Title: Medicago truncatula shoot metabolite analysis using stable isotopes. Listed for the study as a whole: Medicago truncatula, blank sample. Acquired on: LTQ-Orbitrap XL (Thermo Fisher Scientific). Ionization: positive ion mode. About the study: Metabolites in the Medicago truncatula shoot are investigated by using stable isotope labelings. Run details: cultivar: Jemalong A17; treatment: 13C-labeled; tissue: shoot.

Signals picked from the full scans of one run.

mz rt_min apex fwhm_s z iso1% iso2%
388.264 24.04 3.0e5 9 - - -
385.254 24.04 2.6e5 9 - - -
428.204 24.04 2.3e5 11 - - -
389.268 24.04 1.8e5 9 - - -
384.251 24.04 1.8e5 9 - - -
448.259 24.04 1.6e5 20 - - -
383.247 24.04 1.3e5 9 - - -
220.191 24.04 1.2e5 9 - - -
305.150 24.07 6.4e5 13 - - -
306.153 24.07 3.0e5 13 - - -
319.197 24.07 2.7e5 11 - - -
318.194 24.07 2.6e5 11 - - -
317.190 24.07 2.3e5 13 - - -
316.187 24.07 1.9e5 13 - - -
320.200 24.07 1.8e5 13 1 35 -
315.184 24.07 1.7e5 11 - - -
308.160 24.07 1.7e5 9 - - -
314.180 24.07 1.4e5 11 - - -
309.164 24.07 1.3e5 11 - - -
313.177 24.07 1.3e5 13 - - -
307.157 24.11 1.9e5 11 - - -
294.192 24.11 1.3e5 22 - - -
724.391 24.15 5.2e5 9 - - -
723.388 24.15 4.9e5 9 - - -
725.394 24.15 4.7e5 9 - - -
726.398 24.15 4.5e5 9 1 58 26
699.307 24.15 4.5e5 9 - - -
722.384 24.15 4.3e5 9 - - -
700.310 24.15 3.7e5 9 1 68 71
721.381 24.15 3.0e5 9 - - -
720.378 24.15 2.4e5 9 - - -
719.374 24.15 1.9e5 9 - - -
378.215 24.15 1.8e5 11 - - -
718.371 24.15 1.7e5 9 - - -
709.341 24.15 1.6e5 9 - - -
705.327 24.15 1.5e5 9 - - -
377.212 24.15 1.5e5 9 - - -
380.222 24.15 1.4e5 11 - - -
713.354 24.15 1.4e5 9 - - -
365.171 24.15 1.4e5 9 - - -
704.324 24.15 1.4e5 9 - - -
717.368 24.15 1.4e5 9 - - -
712.351 24.15 1.4e5 9 - - -
714.358 24.15 1.4e5 9 - - -
710.344 24.15 1.3e5 11 - - -
715.361 24.15 1.3e5 9 - - -
716.364 24.15 1.2e5 9 - - -
707.334 24.15 1.2e5 9 - - -
321.145 24.18 2.0e5 11 - - -
379.218 24.18 2.0e5 11 - - -
424.276 24.18 1.4e5 9 - - -
711.348 24.18 1.4e5 9 - - -
422.270 24.18 1.3e5 9 - - -
435.246 24.22 3.5e5 9 - - -
434.242 24.22 3.4e5 9 - - -
457.228 24.22 3.2e5 11 - - -
456.224 24.22 2.9e5 11 - - -
256.084 24.22 2.9e5 9 - - -
436.249 24.22 2.7e5 9 - - -
455.221 24.22 2.6e5 11 - - -
374.218 24.22 2.6e5 9 1 17 -
433.239 24.22 2.5e5 9 - - -
257.088 24.22 2.4e5 9 - - -
458.231 24.22 2.2e5 11 - - -
517.317 24.22 2.2e5 9 - - -
255.081 24.22 2.1e5 9 - - -
696.397 24.22 2.0e5 9 1 40 -
679.370 24.22 1.7e5 9 1 38 -
454.218 24.22 1.6e5 11 - - -
432.236 24.22 1.5e5 9 - - -
258.091 24.22 1.4e5 9 - - -
437.252 24.22 1.4e5 9 - - -
459.234 24.22 1.2e5 11 1 35 81
466.252 24.26 5.8e5 8 - - -
465.248 24.26 5.5e5 12 - - -
430.211 24.26 5.3e5 8 - - -
431.214 24.26 4.9e5 8 - - -
464.245 24.26 4.3e5 12 - - -
467.255 24.26 4.1e5 12 - - -
429.208 24.26 3.6e5 8 - - -
432.218 24.26 3.6e5 8 - - -
463.242 24.26 3.2e5 8 - - -
428.204 24.26 2.8e5 8 - - -
468.258 24.26 2.5e5 10 1 27 -
563.218 24.26 2.1e5 10 - - -
471.207 24.26 2.0e5 8 - - -
433.221 24.26 1.9e5 8 1 35 -
470.204 24.26 1.9e5 8 - - -
462.238 24.26 1.8e5 10 - - -
472.210 24.26 1.5e5 10 1 50 -
567.232 24.26 1.4e5 10 - - -
469.200 24.26 1.4e5 10 - - -
549.202 24.26 1.3e5 7 - - -
548.198 24.26 1.3e5 7 - - -
562.215 24.26 1.3e5 10 - - -
547.195 24.26 1.2e5 10 - - -
427.201 24.26 1.2e5 8 - - -
564.222 24.29 2.2e5 10 - - -
565.225 24.29 2.2e5 10 - - -
566.228 24.29 1.9e5 7 - - -
329.227 24.32 4.2e5 8 - - -
328.224 24.32 3.9e5 8 - - -
105.091 24.32 2.6e5 8 - - -
161.154 24.32 2.2e5 8 - - -
327.220 24.32 2.0e5 8 - - -
273.164 24.32 1.9e5 8 - - -
272.161 24.32 1.8e5 8 - - -
300.128 24.35 5.9e5 8 - - -
304.142 24.35 5.7e5 8 1 35 -
299.125 24.35 3.6e5 8 - - -
316.090 24.35 3.6e5 10 1 11 -
315.087 24.35 3.2e5 8 - - -
314.083 24.35 3.2e5 8 - - -
309.128 24.35 2.8e5 8 - - -
311.135 24.35 2.7e5 8 1 12 -
310.131 24.35 2.7e5 8 - - -
298.122 24.35 2.5e5 8 - - -
187.045 24.35 2.4e5 10 2 13 -
585.270 24.35 2.1e5 8 - - -
186.041 24.35 2.0e5 10 - - -
586.274 24.35 1.9e5 8 - - -
584.267 24.35 1.9e5 8 - - -
585.203 24.35 1.8e5 8 - - -
339.166 24.35 1.7e5 8 - - -
297.118 24.35 1.6e5 8 - - -
587.277 24.35 1.5e5 8 1 41 -
337.159 24.35 1.5e5 8 - - -
276.098 24.35 1.5e5 8 - - -
586.206 24.35 1.4e5 6 1 57 -
275.094 24.35 1.4e5 8 - - -
584.199 24.35 1.4e5 8 - - -
338.163 24.35 1.3e5 8 - - -
1012.330 24.37 2.7e5 12 1 90 66
1011.327 24.37 2.6e5 12 - - -
1010.323 24.37 2.4e5 12 - - -
186.543 24.37 2.3e5 8 1 14 -
1009.320 24.37 2.0e5 12 - - -
274.091 24.37 1.5e5 8 - - -
1008.317 24.37 1.5e5 12 - - -
1007.313 24.37 1.3e5 12 - - -
1006.310 24.37 1.3e5 12 - - -
975.206 24.37 1.2e5 14 1 54 33
507.286 24.40 2.1e5 8 - - -
508.290 24.40 2.0e5 7 - - -
506.283 24.40 1.7e5 10 - - -
505.280 24.40 1.6e5 8 - - -
509.293 24.40 1.4e5 8 - - -
945.195 24.43 4.0e5 14 1 51 23
476.300 24.57 1.3e5 9 - - -
477.303 24.57 1.2e5 9 - - -
419.242 24.65 1.2e5 11 - - -
492.304 24.69 6.4e5 11 - - -
496.317 24.69 6.3e5 11 1 47 11
491.300 24.69 4.6e5 11 - - -
490.297 24.69 3.2e5 11 - - -
499.266 24.69 2.6e5 11 - - -
186.185 24.69 2.4e5 14 - - -
500.269 24.69 2.2e5 11 - - -
489.293 24.69 2.2e5 11 - - -
498.262 24.69 2.2e5 11 - - -
403.219 24.69 2.2e5 11 - - -
185.182 24.69 2.0e5 18 - - -
402.215 24.69 1.9e5 14 - - -
501.272 24.69 1.9e5 9 1 46 -
488.290 24.69 1.7e5 11 - - -
187.189 24.69 1.7e5 18 - - -
497.259 24.69 1.6e5 11 - - -
204.196 24.69 1.6e5 9 - - -
486.283 24.69 1.6e5 11 - - -
487.287 24.69 1.5e5 11 - - -
401.212 24.69 1.5e5 11 - - -
184.179 24.69 1.5e5 16 - - -
203.193 24.69 1.3e5 9 - - -
404.222 24.69 1.3e5 11 - - -
384.205 24.69 1.3e5 9 - - -
403.211 24.72 4.2e5 9 - - -
402.208 24.72 4.1e5 9 - - -
401.204 24.72 3.1e5 9 - - -
404.215 24.72 3.0e5 9 1 33 -
395.184 24.72 1.8e5 9 - - -
400.201 24.72 1.8e5 9 - - -
396.188 24.72 1.7e5 11 - - -
394.181 24.72 1.5e5 9 - - -
377.135 24.76 2.7e5 11 - - -
665.283 24.76 2.2e5 9 1 67 49
378.138 24.76 1.4e5 11 - - -
301.205 24.84 5.0e5 9 - - -
300.202 24.84 4.8e5 9 - - -
302.209 24.84 3.8e5 9 - - -
299.199 24.84 3.4e5 9 - - -
317.228 24.84 2.2e5 9 - - -
318.232 24.84 2.2e5 9 - - -
298.195 24.84 2.1e5 9 - - -
323.187 24.84 1.7e5 9 - - -
265.184 24.84 1.6e5 9 - - -
319.235 24.84 1.6e5 9 - - -
297.192 24.84 1.5e5 9 - - -
322.184 24.84 1.5e5 9 - - -
303.212 24.84 1.5e5 9 1 14 -
264.181 24.84 1.3e5 9 - - -
